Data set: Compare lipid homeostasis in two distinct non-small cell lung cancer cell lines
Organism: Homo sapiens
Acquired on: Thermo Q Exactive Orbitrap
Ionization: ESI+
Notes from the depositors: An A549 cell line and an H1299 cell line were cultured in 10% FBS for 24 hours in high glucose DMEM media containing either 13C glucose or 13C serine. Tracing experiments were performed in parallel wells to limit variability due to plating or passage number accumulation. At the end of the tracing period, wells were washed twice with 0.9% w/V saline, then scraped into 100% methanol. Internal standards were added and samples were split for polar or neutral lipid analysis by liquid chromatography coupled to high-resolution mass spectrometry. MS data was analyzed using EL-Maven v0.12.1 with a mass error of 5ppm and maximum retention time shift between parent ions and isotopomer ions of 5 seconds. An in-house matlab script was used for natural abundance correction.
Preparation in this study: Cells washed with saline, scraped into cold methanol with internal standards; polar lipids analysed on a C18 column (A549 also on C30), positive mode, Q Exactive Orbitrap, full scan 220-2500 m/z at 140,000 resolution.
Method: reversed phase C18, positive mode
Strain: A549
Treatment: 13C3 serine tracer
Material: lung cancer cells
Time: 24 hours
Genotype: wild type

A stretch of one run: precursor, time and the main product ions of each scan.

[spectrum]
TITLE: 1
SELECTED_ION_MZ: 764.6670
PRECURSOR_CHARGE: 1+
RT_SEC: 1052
Peak m/z   Abund
---------------------
645.4916   41
588.8441   38
568.7320   46
546.7432   79
533.3275   44
519.1790   37
448.7823   251
426.8000   392
306.8509   999
284.8698   63
246.7962   37
202.9977   33
197.9062   35
187.1095   41
164.9206   49
152.0131   36
142.9386   70
91.9978    68
81.0328    30

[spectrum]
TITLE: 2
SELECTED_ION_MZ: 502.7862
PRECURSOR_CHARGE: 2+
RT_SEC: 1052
Peak m/z   Abund
---------------------
306.8510   366
284.8692   622
277.4194   17
164.9202   999
143.8411   19
143.8302   17
131.4560   14
126.4163   13
103.1814   15
95.1958    14
93.3632    16
91.9978    25
89.1419    13
79.1192    12
68.9218    14
59.2409    14

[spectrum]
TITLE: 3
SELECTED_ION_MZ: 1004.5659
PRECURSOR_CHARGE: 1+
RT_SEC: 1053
Peak m/z   Abund
---------------------
710.6605   286
590.7123   999
568.7298   334
469.4577   169
448.7819   985
345.8125   151
306.8511   257
131.8909   131
105.1284   136
102.9758   152
74.9076    122

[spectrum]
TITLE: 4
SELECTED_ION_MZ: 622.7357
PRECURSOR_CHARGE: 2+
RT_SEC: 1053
Peak m/z   Abund
---------------------
426.7980   179
404.8180   178
306.8511   999
284.8695   718
175.5410   31
164.9203   508
100.9053   39
96.8404    29
96.7921    30
88.9346    30
60.3641    32
58.1047    26
54.2402    23

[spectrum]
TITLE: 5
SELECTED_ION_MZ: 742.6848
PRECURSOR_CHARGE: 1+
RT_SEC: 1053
Peak m/z   Abund
---------------------
546.7506   64
474.9796   45
426.8007   443
404.8153   52
306.8510   999
306.8153   60
284.8683   175
241.2864   39
176.8359   43
164.9206   125
80.0274    39
65.9638    34

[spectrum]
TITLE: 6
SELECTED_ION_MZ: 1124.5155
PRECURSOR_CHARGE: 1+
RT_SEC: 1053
Peak m/z   Abund
---------------------
830.5989   194
829.2019   122
732.6418   215
710.6597   638
654.1874   114
590.7136   999
537.2970   111
492.5181   118
484.3122   92
448.7806   167
388.7999   110
329.6839   91
292.8739   100
91.9914    152

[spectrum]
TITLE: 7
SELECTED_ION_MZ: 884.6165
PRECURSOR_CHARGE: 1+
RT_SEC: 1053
Peak m/z   Abund
---------------------
802.1638   236
590.7105   326
568.7268   486
448.7792   999
426.7974   344
306.8508   694
225.7932   196
164.9200   196
142.9388   242

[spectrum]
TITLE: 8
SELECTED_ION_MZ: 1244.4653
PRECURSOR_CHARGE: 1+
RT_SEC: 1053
Peak m/z   Abund
---------------------
852.5887   739
732.6426   999
724.8969   220
710.6589   260
590.7126   684
355.0952   245

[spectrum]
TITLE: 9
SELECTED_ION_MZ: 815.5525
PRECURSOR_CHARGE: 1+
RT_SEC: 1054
Peak m/z   Abund
---------------------
792.3952   372
669.6125   423
627.5289   450
410.3925   344
341.3025   468
214.7951   296
211.0076   999
168.8581   322
109.1003   492
81.0695    291
73.9617    270
71.0850    309
57.0700    395

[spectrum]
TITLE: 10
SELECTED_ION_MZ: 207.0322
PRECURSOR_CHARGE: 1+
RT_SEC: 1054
Peak m/z   Abund
---------------------
207.0316   999
196.0520   522
121.0854   450
120.8987   506
56.9377    455

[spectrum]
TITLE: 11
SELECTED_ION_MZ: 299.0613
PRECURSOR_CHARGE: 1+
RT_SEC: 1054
Peak m/z   Abund
---------------------
299.0613   221
285.0272   999
283.0472   443
268.9952   95
267.0182   96
227.0397   60
116.8750   47
91.0574    154
88.8853    45
73.0467    132

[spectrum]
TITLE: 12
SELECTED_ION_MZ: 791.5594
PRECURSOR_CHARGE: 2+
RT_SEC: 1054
Peak m/z   Abund
---------------------
785.7418   306
684.6561   321
606.5484   897
605.5471   668
605.3286   347
603.5280   999
398.8883   301
311.7501   260
273.0764   303
259.3593   349
121.1013   301
115.7493   261
109.1011   391
97.9741    220
97.1010    356
95.0851    919
91.9085    237
87.7050    252
85.1005    252
83.0850    319
81.4420    301
81.0697    706
71.7089    206
71.0854    546
69.0698    365
67.0542    332
62.0569    203
57.0699    290
